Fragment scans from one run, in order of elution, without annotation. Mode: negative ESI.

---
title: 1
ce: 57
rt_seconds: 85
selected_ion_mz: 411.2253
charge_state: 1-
peak_mz: [411.2234,262.9598,318.9618,97.8583,73.9637]
ab: [1.00,0.24,0.24,0.22,0.22]

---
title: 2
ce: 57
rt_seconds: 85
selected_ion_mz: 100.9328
peak_mz: [100.9326,94.0043]
ab: [1.00,0.44]

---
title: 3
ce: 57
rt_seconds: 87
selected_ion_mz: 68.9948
peak_mz: [68.9948,64.0868,55.8209]
ab: [1.00,0.05,0.05]

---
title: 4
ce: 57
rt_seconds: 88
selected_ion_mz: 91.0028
peak_mz: [82.8920,50.4477,61.3692,73.2500,86.8888]
ab: [1.00,0.89,0.82,0.81,0.81]

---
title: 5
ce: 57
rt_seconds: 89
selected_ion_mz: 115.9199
peak_mz: [115.9199,99.9249,104.9429]
ab: [1.00,0.72,0.07]

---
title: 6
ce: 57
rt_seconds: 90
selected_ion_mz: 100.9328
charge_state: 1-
peak_mz: [100.9327,73.4669,75.8206,70.8798,54.2946,57.3855,52.3483]
ab: [1.00,0.59,0.49,0.45,0.44,0.44,0.41]

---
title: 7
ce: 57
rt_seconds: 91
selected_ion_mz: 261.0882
peak_mz: [261.0891,146.0600,70.0286,217.0968,235.9119,82.0425]
ab: [1.00,0.37,0.33,0.30,0.15,0.11]

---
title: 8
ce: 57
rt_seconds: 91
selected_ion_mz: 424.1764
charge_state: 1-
peak_mz: [241.1190,197.1295,290.2512,60.9641,128.1455,130.9284]
ab: [1.00,0.36,0.33,0.31,0.30,0.27]

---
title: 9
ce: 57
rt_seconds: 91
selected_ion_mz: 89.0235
peak_mz: [89.0235,71.0128,66.8029,58.5978]
ab: [1.00,0.08,0.06,0.05]

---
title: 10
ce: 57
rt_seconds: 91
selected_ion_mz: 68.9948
peak_mz: [68.9948]
ab: [1.00]

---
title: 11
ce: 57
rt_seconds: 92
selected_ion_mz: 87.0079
peak_mz: [87.0079,60.1397]
ab: [1.00,0.10]

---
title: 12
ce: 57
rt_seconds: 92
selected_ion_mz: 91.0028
peak_mz: [79.5728,52.4608,68.6606,84.0147]
ab: [1.00,0.89,0.88,0.87]

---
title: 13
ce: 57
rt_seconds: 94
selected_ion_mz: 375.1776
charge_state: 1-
peak_mz: [241.1184,133.0502,217.9468,197.1293,84.0112,116.9348,272.7679]
ab: [1.00,0.96,0.48,0.47,0.38,0.36,0.35]

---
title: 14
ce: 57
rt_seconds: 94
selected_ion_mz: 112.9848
peak_mz: [68.9949,112.9849]
ab: [1.00,0.04]

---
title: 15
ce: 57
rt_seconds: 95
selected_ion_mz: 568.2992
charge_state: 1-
peak_mz: [326.1725,316.2022,398.9369,229.1724]
ab: [1.00,0.81,0.70,0.66]

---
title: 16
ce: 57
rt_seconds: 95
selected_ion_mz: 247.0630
peak_mz: [247.0632,83.0129,145.0304,178.9917]
ab: [1.00,0.78,0.19,0.07]

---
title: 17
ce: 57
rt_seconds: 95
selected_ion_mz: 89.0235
peak_mz: [89.0236,67.2269,57.1900,69.5150,71.6922,60.0501]
ab: [1.00,0.06,0.06,0.05,0.05,0.05]

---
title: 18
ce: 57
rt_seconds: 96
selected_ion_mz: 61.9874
peak_mz: [61.9874]
ab: [1.00]

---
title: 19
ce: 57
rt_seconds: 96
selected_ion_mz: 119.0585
peak_mz: [59.0130,73.0286,90.5528]
ab: [1.00,0.10,0.02]

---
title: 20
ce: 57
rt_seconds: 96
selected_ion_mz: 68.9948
peak_mz: [68.9949]
ab: [1.00]

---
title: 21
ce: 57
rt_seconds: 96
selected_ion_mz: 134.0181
peak_mz: [107.0355,92.0246,65.0135,107.0578,68.0244]
ab: [1.00,0.29,0.09,0.03,0.03]

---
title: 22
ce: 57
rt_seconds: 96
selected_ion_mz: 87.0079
peak_mz: [87.0080]
ab: [1.00]

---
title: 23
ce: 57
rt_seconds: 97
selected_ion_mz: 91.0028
peak_mz: [76.0536,83.6126,50.8736]
ab: [1.00,0.96,0.95]

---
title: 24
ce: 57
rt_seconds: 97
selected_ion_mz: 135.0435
peak_mz: [108.0388,107.0354,93.0276,108.0321,92.0244,66.0168,93.0215,65.0135,119.9756,51.8965]
ab: [1.00,0.37,0.32,0.27,0.13,0.08,0.07,0.07,0.04,0.03]

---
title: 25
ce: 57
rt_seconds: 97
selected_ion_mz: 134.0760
peak_mz: [107.0354,92.0245,65.0135,68.0245,107.0139]
ab: [1.00,0.32,0.08,0.03,0.02]

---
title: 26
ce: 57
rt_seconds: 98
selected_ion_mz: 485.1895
peak_mz: [241.1191,197.1288,162.8088,402.2321,77.9271]
ab: [1.00,0.24,0.18,0.16,0.15]

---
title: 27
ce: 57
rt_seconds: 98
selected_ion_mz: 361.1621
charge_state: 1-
peak_mz: [241.1194,336.7486,166.9276,348.3559]
ab: [1.00,0.62,0.45,0.42]

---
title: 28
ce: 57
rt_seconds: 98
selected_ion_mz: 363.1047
peak_mz: [119.0342,59.0128,111.8640,252.6172,67.1714]
ab: [1.00,0.38,0.07,0.06,0.05]

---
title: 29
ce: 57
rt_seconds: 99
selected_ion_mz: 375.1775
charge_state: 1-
peak_mz: [241.1183,133.0498,220.9228,219.8411,100.9155,119.8391,136.1792]
ab: [1.00,0.86,0.33,0.33,0.31,0.29,0.29]

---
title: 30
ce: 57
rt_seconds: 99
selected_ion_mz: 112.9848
peak_mz: [68.9949,112.9849]
ab: [1.00,0.04]

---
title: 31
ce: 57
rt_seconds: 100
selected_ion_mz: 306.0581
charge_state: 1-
peak_mz: [61.9874,275.2499]
ab: [1.00,0.02]

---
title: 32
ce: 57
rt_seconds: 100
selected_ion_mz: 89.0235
peak_mz: [89.0235,70.0754]
ab: [1.00,0.08]

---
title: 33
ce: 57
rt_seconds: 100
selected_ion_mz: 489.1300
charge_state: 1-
peak_mz: [245.0608,114.6229,109.1647,129.1851,110.7301,75.4448,206.5756,109.7531,70.6912,54.2890,83.1648]
ab: [1.00,0.56,0.44,0.42,0.40,0.39,0.38,0.37,0.36,0.36,0.36]

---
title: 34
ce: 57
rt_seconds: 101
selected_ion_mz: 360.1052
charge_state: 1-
peak_mz: [116.0345,146.1314,203.0264,160.0087]
ab: [1.00,0.06,0.06,0.05]

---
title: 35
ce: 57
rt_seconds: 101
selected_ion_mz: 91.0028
peak_mz: [54.8194,76.7767]
ab: [1.00,0.95]

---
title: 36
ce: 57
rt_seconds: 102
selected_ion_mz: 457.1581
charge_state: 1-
peak_mz: [213.0880,169.0975,302.5470,75.8211,100.5592,173.2381,285.4863,94.9338,55.6797,51.2385]
ab: [1.00,0.25,0.12,0.10,0.09,0.09,0.08,0.08,0.08,0.07]

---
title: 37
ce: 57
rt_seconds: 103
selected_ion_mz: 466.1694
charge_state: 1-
peak_mz: [199.0724,422.2143,437.0042,147.9042,99.9395,202.8647,84.8898]
ab: [1.00,0.14,0.14,0.13,0.13,0.12,0.11]

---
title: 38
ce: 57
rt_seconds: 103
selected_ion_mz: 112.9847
peak_mz: [68.9949,112.9848]
ab: [1.00,0.04]

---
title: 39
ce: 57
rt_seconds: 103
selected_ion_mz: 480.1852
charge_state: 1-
peak_mz: [213.0882,169.0973,206.7386,262.8615,69.8135,246.5285,194.5785,185.6705]
ab: [1.00,0.20,0.13,0.11,0.11,0.11,0.10,0.10]

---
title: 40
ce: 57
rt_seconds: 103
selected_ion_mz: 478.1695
peak_mz: [211.0723,167.0829,104.9425,260.9643,349.3586,54.9400]
ab: [1.00,0.22,0.11,0.10,0.10,0.09]

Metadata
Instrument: Thermo Q Exactive HF hybrid Orbitrap
Preparation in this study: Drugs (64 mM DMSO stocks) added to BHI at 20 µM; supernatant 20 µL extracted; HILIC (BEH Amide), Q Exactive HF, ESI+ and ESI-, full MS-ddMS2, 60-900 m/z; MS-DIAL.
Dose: 20 µM
Treatment: Lidocaine
Medium: Brain Heart Infusion
Material: bacterial growth medium
Run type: medium control
Data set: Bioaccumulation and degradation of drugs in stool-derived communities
